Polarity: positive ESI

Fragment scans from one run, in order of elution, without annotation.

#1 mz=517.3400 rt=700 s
517.3434, 100 | 86.1009, 24 | 201.1294, 20 | 485.3144, 20 | 403.2754, 17
441.3208, 17 | 84.0475, 15 | 473.3539, 11 | 199.1864, 9 | 404.2808, 6
154.1646, 6 | 93.0743, 6 | 227.1838, 5 | 442.3411, 5 | 102.0569, 5
240.2380, 5 | 149.0395, 5 | 149.0659, 5

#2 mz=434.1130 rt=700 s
392.1015, 100 | 393.1025, 19 | 376.0708, 17 | 350.0888, 14 | 374.0909, 12
394.0986, 11 | 266.9794, 11 | 292.9825, 10 | 141.9835, 9 | 224.9697, 8
306.9967, 8 | 305.9890, 6 | 293.9890, 5

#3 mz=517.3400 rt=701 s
517.3390, 100 | 199.1850, 20 | 201.1301, 20 | 403.2688, 14 | 485.3163, 13
441.3201, 11 | 240.2374, 8 | 473.3461, 8 | 183.1168, 7 | 267.2483, 7
154.1637, 6 | 227.1830, 6 | 486.3193, 5 | 185.1699, 5 | 296.2061, 5
269.1948, 4 | 404.2573, 4 | 243.1404, 4

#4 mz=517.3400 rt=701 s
86.0997, 100 | 517.3422, 83 | 201.1290, 33 | 199.1856, 29 | 84.0479, 25
485.3138, 19 | 227.1800, 15 | 403.2717, 15 | 154.1657, 13 | 185.1696, 12
473.3559, 12 | 441.3228, 12 | 102.0591, 12 | 215.1106, 10 | 130.0533, 10
183.1235, 10 | 72.0831, 9 | 95.0902, 9

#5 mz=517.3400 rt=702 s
86.1001, 100 | 199.1878, 36 | 84.0484, 31 | 201.1290, 29 | 517.3478, 19
154.1626, 18 | 102.0595, 17 | 227.1835, 11 | 185.1706, 8 | 132.1061, 8
183.1204, 8 | 328.1942, 8 | 130.0566, 7 | 72.0853, 7 | 403.2759, 7
229.1255, 6 | 95.0851, 6 | 370.2694, 6

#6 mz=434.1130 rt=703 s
392.1025, 100 | 350.0907, 19 | 393.1049, 19 | 376.0740, 18 | 374.0919, 15
141.9828, 13 | 394.1003, 12 | 266.9811, 11 | 292.9818, 8 | 224.9683, 7
305.9885, 7 | 306.9976, 6 | 165.9824, 5 | 293.9855, 4 | 183.9965, 4
248.9704, 4

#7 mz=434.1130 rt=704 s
392.1030, 100 | 376.0736, 19 | 393.1059, 17 | 350.0904, 17 | 374.0913, 13
141.9823, 13 | 266.9797, 12 | 394.0999, 11 | 306.9976, 9 | 292.9840, 8
224.9688, 7 | 305.9915, 6 | 183.9934, 5 | 248.9697, 5 | 293.9860, 5

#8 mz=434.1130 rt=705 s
392.1024, 100 | 376.0713, 19 | 350.0912, 19 | 374.0919, 17 | 393.1062, 17
141.9825, 13 | 292.9835, 12 | 266.9799, 12 | 394.1003, 11 | 224.9677, 8
305.9906, 7 | 306.9984, 7 | 183.9946, 5 | 293.9865, 5

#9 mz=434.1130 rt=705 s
392.1028, 100 | 350.0907, 18 | 376.0724, 16 | 393.1054, 16 | 266.9794, 14
374.0913, 13 | 141.9833, 12 | 394.0990, 11 | 292.9832, 11 | 224.9686, 7
306.9973, 6 | 248.9680, 4 | 305.9912, 4 | 293.9857, 4

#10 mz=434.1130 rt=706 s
392.1026, 100 | 393.1049, 22 | 376.0743, 20 | 350.0887, 18 | 374.0906, 17
141.9833, 14 | 266.9800, 13 | 394.1021, 12 | 224.9685, 9 | 292.9834, 8
306.9971, 7 | 248.9674, 6 | 305.9951, 6 | 293.9891, 4 | 183.9944, 4

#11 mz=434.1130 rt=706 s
392.1029, 100 | 393.1054, 19 | 376.0722, 17 | 350.0899, 16 | 292.9841, 12
374.0905, 12 | 141.9828, 12 | 266.9786, 12 | 394.0992, 10 | 306.9963, 7
305.9914, 7 | 224.9664, 5 | 248.9679, 4

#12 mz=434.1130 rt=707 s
392.1020, 100 | 393.1070, 21 | 376.0726, 16 | 350.0903, 15 | 394.0995, 13
374.0915, 13 | 141.9831, 12 | 266.9793, 11 | 292.9825, 11 | 306.9988, 8
224.9682, 6 | 305.9925, 6 | 183.9944, 5 | 165.9839, 5 | 291.9784, 4
248.9681, 4
